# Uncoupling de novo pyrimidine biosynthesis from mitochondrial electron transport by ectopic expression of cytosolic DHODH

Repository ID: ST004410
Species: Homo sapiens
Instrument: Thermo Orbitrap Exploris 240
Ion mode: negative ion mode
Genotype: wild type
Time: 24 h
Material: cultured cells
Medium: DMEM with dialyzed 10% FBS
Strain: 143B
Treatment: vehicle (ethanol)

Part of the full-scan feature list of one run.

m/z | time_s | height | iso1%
804.575 | 68 | 1.5e5 | -
846.587 | 69 | 1.4e6 | -
750.544 | 69 | 6.8e5 | -
818.555 | 69 | 6.1e5 | -
764.523 | 69 | 5.3e5 | 49
339.199 | 69 | 4.4e5 | -
763.560 | 69 | 4.4e5 | 48
441.202 | 69 | 3.9e5 | -
849.605 | 69 | 3.2e5 | -
774.544 | 69 | 3.1e5 | 77
473.282 | 69 | 2.7e5 | -
868.570 | 69 | 2.6e5 | -
792.538 | 70 | 6.9e5 | -
742.539 | 70 | 5.5e5 | 56
273.127 | 70 | 3.4e5 | -
870.585 | 70 | 3.4e5 | -
794.554 | 70 | 2.8e5 | -
700.528 | 70 | 2.8e5 | -
89.043 | 70 | 2.1e5 | -
874.617 | 70 | 2.0e5 | -
738.507 | 70 | 1.4e5 | -
828.575 | 70 | 1.4e5 | -
776.559 | 70 | 2.2e5 | -
256.240 | 70 | 1.4e5 | -
326.188 | 71 | 2.9e5 | -
791.543 | 71 | 1.4e5 | -
847.589 | 72 | 7.5e5 | 60
806.592 | 72 | 4.2e5 | 44
723.516 | 72 | 3.9e5 | -
844.570 | 72 | 2.4e5 | -
129.092 | 72 | 1.1e5 | -
311.169 | 73 | 2.4e6 | 21
239.140 | 73 | 7.9e5 | -
294.982 | 73 | 6.1e5 | -
555.272 | 73 | 2.8e5 | -
353.200 | 73 | 2.3e5 | -
819.558 | 73 | 2.1e5 | -
230.986 | 73 | 1.9e5 | -
154.087 | 73 | 1.3e5 | -
745.558 | 73 | 1.2e5 | -
265.148 | 74 | 1.2e6 | -
325.184 | 74 | 1.2e6 | -
241.217 | 74 | 4.9e5 | -
238.128 | 74 | 3.1e5 | -
262.976 | 74 | 3.1e5 | -
277.144 | 74 | 2.3e5 | -
297.153 | 75 | 1.3e6 | 25
251.096 | 75 | 6.9e5 | -
209.085 | 75 | 6.6e5 | -
269.212 | 75 | 6.5e5 | -
218.986 | 75 | 3.9e5 | -
451.306 | 75 | 3.5e5 | -
751.547 | 75 | 3.4e5 | -
281.249 | 76 | 9.9e5 | 26
248.080 | 76 | 7.7e5 | -
744.554 | 76 | 2.5e5 | -
115.076 | 76 | 1.8e5 | -
239.129 | 77 | 7.6e5 | -
279.160 | 77 | 4.1e5 | -
307.155 | 77 | 2.4e5 | -
157.087 | 77 | 2.2e5 | -
244.138 | 77 | 2.1e5 | -
236.105 | 77 | 1.6e5 | -
227.202 | 78 | 1.7e6 | 21
199.170 | 78 | 1.4e6 | 13
309.170 | 78 | 1.1e6 | 25
269.139 | 78 | 6.2e5 | -
297.243 | 78 | 4.1e5 | -
393.227 | 78 | 3.8e5 | -
271.228 | 78 | 2.5e5 | -
315.254 | 78 | 1.6e5 | -
157.123 | 79 | 2.1e6 | -
395.243 | 79 | 1.1e6 | 28
212.979 | 79 | 2.9e5 | -
195.139 | 79 | 2.3e5 | -
192.049 | 80 | 2.3e6 | -
209.085 | 80 | 5.4e5 | -
311.186 | 80 | 4.6e5 | -
248.582 | 80 | 3.1e5 | -
185.155 | 80 | 3.0e5 | -
238.072 | 80 | 2.8e5 | -
223.134 | 80 | 2.6e5 | -
221.155 | 80 | 2.4e5 | -
299.026 | 80 | 2.4e5 | -
275.165 | 80 | 2.1e5 | -
249.150 | 80 | 1.4e5 | -
171.139 | 81 | 1.2e6 | -
528.273 | 81 | 5.8e5 | -
291.160 | 81 | 4.7e5 | -
362.171 | 81 | 4.3e5 | -
253.217 | 81 | 4.2e5 | -
253.145 | 81 | 4.1e5 | -
327.181 | 81 | 2.5e5 | -
458.239 | 81 | 2.4e5 | -
314.270 | 81 | 2.1e5 | -
398.265 | 81 | 2.0e5 | -
325.166 | 81 | 1.5e5 | -
233.155 | 82 | 1.1e6 | -
163.062 | 82 | 6.4e5 | -
213.150 | 82 | 2.4e5 | -
